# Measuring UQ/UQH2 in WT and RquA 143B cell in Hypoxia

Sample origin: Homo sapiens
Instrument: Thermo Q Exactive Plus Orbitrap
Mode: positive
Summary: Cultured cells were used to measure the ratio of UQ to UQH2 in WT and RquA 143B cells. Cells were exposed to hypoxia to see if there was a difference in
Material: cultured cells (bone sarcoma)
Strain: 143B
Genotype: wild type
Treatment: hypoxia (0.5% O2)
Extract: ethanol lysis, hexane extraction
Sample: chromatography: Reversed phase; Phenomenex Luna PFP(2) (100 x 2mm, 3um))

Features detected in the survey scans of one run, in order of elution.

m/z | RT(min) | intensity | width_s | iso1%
827.694 | 0.02 | 3.8e4 | 4 | -
610.599 | 0.02 | 5.6e4 | 2 | -
718.838 | 0.03 | 4.0e4 | 1 | -
723.595 | 0.03 | 5.0e4 | 7 | -
779.547 | 0.03 | 8.0e4 | 4 | -
850.659 | 0.03 | 4.7e4 | 2 | -
828.653 | 0.04 | 4.1e4 | 3 | -
828.665 | 0.04 | 3.8e4 | 1 | -
729.526 | 0.04 | 4.8e4 | 3 | -
849.654 | 0.04 | 4.9e4 | 3 | -
681.495 | 0.05 | 5.7e4 | 2 | -
888.542 | 0.05 | 4.7e4 | 1 | -
850.673 | 0.06 | 5.4e4 | 1 | -
849.668 | 0.07 | 4.3e4 | 2 | -
801.689 | 0.08 | 9.1e4 | 2 | -
701.504 | 0.09 | 4.8e4 | 3 | -
718.367 | 0.09 | 4.0e4 | 4 | -
681.510 | 0.09 | 4.0e4 | 5 | -
807.588 | 0.09 | 9.9e4 | 4 | -
803.636 | 0.09 | 5.6e4 | 1 | -
826.664 | 0.09 | 4.6e4 | 1 | -
729.543 | 0.09 | 4.0e4 | 1 | -
839.660 | 0.09 | 3.9e4 | 1 | -
888.536 | 0.10 | 5.6e4 | 1 | -
729.535 | 0.11 | 4.9e4 | 1 | -
801.670 | 0.11 | 8.9e4 | 2 | -
865.658 | 0.11 | 3.9e4 | 1 | -
828.657 | 0.12 | 4.0e4 | 3 | -
827.712 | 0.12 | 4.2e4 | 1 | -
850.675 | 0.13 | 4.7e4 | 3 | -
701.516 | 0.14 | 5.2e4 | 3 | -
828.669 | 0.14 | 4.4e4 | 4 | -
850.654 | 0.14 | 4.0e4 | 5 | -
863.542 | 0.14 | 4.0e4 | 1 | -
723.604 | 0.14 | 4.4e4 | 1 | -
801.687 | 0.15 | 8.8e4 | 2 | -
854.568 | 0.15 | 7.1e4 | 1 | -
702.538 | 0.15 | 4.9e4 | 6 | -
863.560 | 0.16 | 3.9e4 | 2 | -
618.617 | 0.16 | 5.6e4 | 1 | -
631.635 | 0.16 | 6.0e4 | 1 | -
647.458 | 0.17 | 1.6e5 | 1 | 45
681.494 | 0.17 | 5.0e4 | 1 | -
881.590 | 0.17 | 5.5e4 | 7 | -
861.618 | 0.17 | 5.5e4 | 1 | -
609.524 | 0.18 | 6.4e4 | 22 | -
865.644 | 0.18 | 4.0e4 | 2 | -
886.521 | 0.18 | 3.6e4 | 2 | -
839.666 | 0.18 | 4.7e4 | 3 | -
882.592 | 0.18 | 3.9e4 | 5 | -
729.530 | 0.19 | 5.8e4 | 5 | -
718.837 | 0.19 | 4.9e4 | 14 | -
807.584 | 0.19 | 1.0e5 | 4 | -
807.592 | 0.19 | 1.1e5 | 5 | -
827.691 | 0.20 | 4.2e4 | 6 | -
876.539 | 0.20 | 3.7e4 | 8 | -
723.604 | 0.20 | 5.2e4 | 3 | -
863.541 | 0.20 | 5.0e4 | 2 | -
825.667 | 0.20 | 9.0e4 | 14 | -
844.553 | 0.20 | 4.6e4 | 1 | -
886.527 | 0.20 | 4.9e4 | 4 | -
928.588 | 0.20 | 3.9e4 | 12 | -
718.785 | 0.20 | 3.6e4 | 13 | -
838.626 | 0.21 | 1.4e5 | 3 | -
803.645 | 0.21 | 6.1e4 | 6 | -
647.457 | 0.21 | 1.3e5 | 1 | -
681.503 | 0.21 | 4.5e4 | 15 | -
773.058 | 0.21 | 4.0e4 | 4 | -
801.667 | 0.21 | 9.9e4 | 4 | -
911.554 | 0.21 | 4.7e4 | 18 | -
859.530 | 0.21 | 4.1e4 | 1 | -
861.619 | 0.21 | 6.3e4 | 2 | -
765.602 | 0.21 | 5.4e4 | 9 | -
779.550 | 0.22 | 8.8e4 | 12 | -
863.533 | 0.22 | 6.7e4 | 1 | -
865.646 | 0.22 | 3.8e4 | 2 | -
849.646 | 0.22 | 4.6e4 | 2 | -
833.592 | 0.23 | 5.7e4 | 1 | -
839.557 | 0.23 | 4.1e4 | 1 | -
781.053 | 0.24 | 4.1e4 | 3 | 66
803.637 | 0.24 | 4.1e4 | 2 | -
838.626 | 0.24 | 1.4e5 | 2 | -
839.660 | 0.25 | 4.5e4 | 3 | -
872.546 | 0.25 | 4.2e4 | 7 | -
780.056 | 0.25 | 4.0e4 | 2 | -
859.527 | 0.25 | 3.8e4 | 4 | -
630.619 | 0.25 | 6.0e4 | 1 | -
849.656 | 0.25 | 4.6e4 | 1 | -
801.664 | 0.25 | 9.6e4 | 3 | -
826.581 | 0.25 | 4.0e4 | 2 | -
863.549 | 0.25 | 6.3e4 | 2 | -
828.665 | 0.25 | 4.9e4 | 3 | -
850.656 | 0.25 | 4.6e4 | 9 | -
838.645 | 0.26 | 1.3e5 | 2 | -
647.457 | 0.26 | 1.3e5 | 1 | 54
665.452 | 0.26 | 3.7e4 | 2 | -
881.598 | 0.27 | 7.4e4 | 15 | -
723.594 | 0.27 | 5.5e4 | 9 | -
863.539 | 0.27 | 5.9e4 | 1 | -
729.538 | 0.27 | 4.6e4 | 2 | -
878.551 | 0.27 | 3.6e4 | 1 | -
807.591 | 0.28 | 1.1e5 | 3 | -
844.552 | 0.28 | 5.1e4 | 2 | -
833.584 | 0.28 | 6.9e4 | 15 | -
723.604 | 0.28 | 5.3e4 | 1 | -
902.559 | 0.28 | 3.7e4 | 1 | -
729.528 | 0.28 | 4.5e4 | 1 | -
839.676 | 0.28 | 4.2e4 | 1 | -
701.407 | 0.29 | 1.5e5 | 1 | -
685.432 | 0.29 | 4.6e4 | 1 | -
701.518 | 0.29 | 6.2e4 | 1 | -
838.627 | 0.30 | 1.3e5 | 1 | -
863.545 | 0.30 | 6.2e4 | 4 | -
839.657 | 0.30 | 6.0e4 | 2 | -
729.549 | 0.31 | 4.3e4 | 1 | -
801.689 | 0.31 | 1.2e5 | 1 | -
803.642 | 0.31 | 7.3e4 | 6 | -
802.653 | 0.32 | 9.8e4 | 1 | -
606.546 | 0.32 | 7.1e4 | 5 | -
864.645 | 0.32 | 5.8e4 | 2 | -
872.542 | 0.32 | 3.9e4 | 3 | -
844.547 | 0.32 | 4.7e4 | 1 | -
803.652 | 0.33 | 5.7e4 | 2 | -
856.588 | 0.33 | 5.4e4 | 2 | -
865.642 | 0.33 | 3.7e4 | 3 | -
846.505 | 0.33 | 4.4e4 | 3 | -
828.669 | 0.34 | 4.7e4 | 1 | -
723.600 | 0.34 | 5.6e4 | 5 | -
801.660 | 0.35 | 9.1e4 | 4 | -
885.543 | 0.35 | 5.2e4 | 17 | -
604.533 | 0.35 | 1.0e5 | 23 | -
889.555 | 0.35 | 5.9e4 | 13 | -
864.643 | 0.35 | 6.9e4 | 3 | 54
729.545 | 0.35 | 4.0e4 | 3 | -
610.595 | 0.36 | 9.5e4 | 3 | -
765.600 | 0.36 | 5.5e4 | 11 | -
839.645 | 0.36 | 5.0e4 | 1 | -
846.494 | 0.36 | 4.7e4 | 1 | -
910.540 | 0.37 | 4.8e4 | 9 | -
862.653 | 0.37 | 8.1e4 | 8 | -
760.356 | 0.37 | 6.4e4 | 2 | -
863.535 | 0.37 | 7.2e4 | 6 | -
861.623 | 0.37 | 6.0e4 | 5 | -
876.540 | 0.37 | 4.6e4 | 9 | -
718.837 | 0.37 | 4.2e4 | 3 | -
794.063 | 0.37 | 4.3e4 | 4 | -
872.545 | 0.38 | 4.2e4 | 4 | -
844.558 | 0.38 | 5.4e4 | 3 | -
826.641 | 0.38 | 3.8e4 | 3 | -
838.646 | 0.38 | 1.5e5 | 3 | -
833.588 | 0.38 | 6.2e4 | 2 | -
801.669 | 0.38 | 9.3e4 | 2 | -
856.592 | 0.38 | 6.3e4 | 3 | -
601.519 | 0.39 | 1.2e5 | 1 | 24
864.652 | 0.39 | 4.5e4 | 1 | -
839.661 | 0.40 | 4.5e4 | 2 | -
760.051 | 0.40 | 4.2e4 | 6 | -
606.552 | 0.40 | 5.1e4 | 3 | -
886.526 | 0.40 | 5.5e4 | 8 | -
773.058 | 0.40 | 4.0e4 | 2 | -
850.504 | 0.40 | 3.7e4 | 1 | -
828.662 | 0.40 | 4.5e4 | 6 | -
826.641 | 0.40 | 3.7e4 | 2 | -
801.059 | 0.40 | 3.7e4 | 4 | -
734.843 | 0.41 | 3.8e4 | 2 | -
774.050 | 0.41 | 3.8e4 | 2 | -
802.646 | 0.41 | 1.2e5 | 10 | 47
856.583 | 0.41 | 5.4e4 | 3 | 60
760.217 | 0.41 | 5.1e4 | 11 | -
941.488 | 0.41 | 4.9e4 | 7 | 68
847.515 | 0.41 | 3.9e4 | 3 | -
833.594 | 0.42 | 5.1e4 | 1 | -
767.047 | 0.42 | 4.4e4 | 14 | -
729.544 | 0.42 | 4.2e4 | 5 | -
860.504 | 0.42 | 1.1e5 | 6 | -
862.634 | 0.42 | 6.3e4 | 2 | -
862.508 | 0.42 | 5.9e4 | 8 | -
885.545 | 0.42 | 4.3e4 | 3 | -
760.875 | 0.42 | 8.1e4 | 6 | -
718.838 | 0.42 | 3.9e4 | 1 | -
889.553 | 0.42 | 7.6e4 | 3 | -
906.595 | 0.42 | 5.6e4 | 10 | -
849.666 | 0.42 | 5.1e4 | 1 | -
861.508 | 0.43 | 7.7e4 | 6 | -
629.542 | 0.43 | 6.7e4 | 14 | -
854.576 | 0.43 | 5.8e4 | 2 | -
846.505 | 0.43 | 5.2e4 | 4 | -
788.053 | 0.43 | 5.0e4 | 6 | -
802.063 | 0.43 | 4.6e4 | 6 | -
848.504 | 0.43 | 3.7e4 | 1 | -
775.038 | 0.43 | 4.4e4 | 4 | -
776.048 | 0.44 | 3.9e4 | 2 | -
827.694 | 0.44 | 5.1e4 | 13 | -
874.529 | 0.44 | 3.7e4 | 1 | -
604.618 | 0.44 | 1.6e5 | 1 | -
601.520 | 0.44 | 1.4e5 | 0 | -
862.654 | 0.44 | 8.8e4 | 3 | -
606.543 | 0.44 | 5.3e4 | 1 | -
865.662 | 0.44 | 4.8e4 | 1 | -
861.630 | 0.44 | 7.4e4 | 4 | -
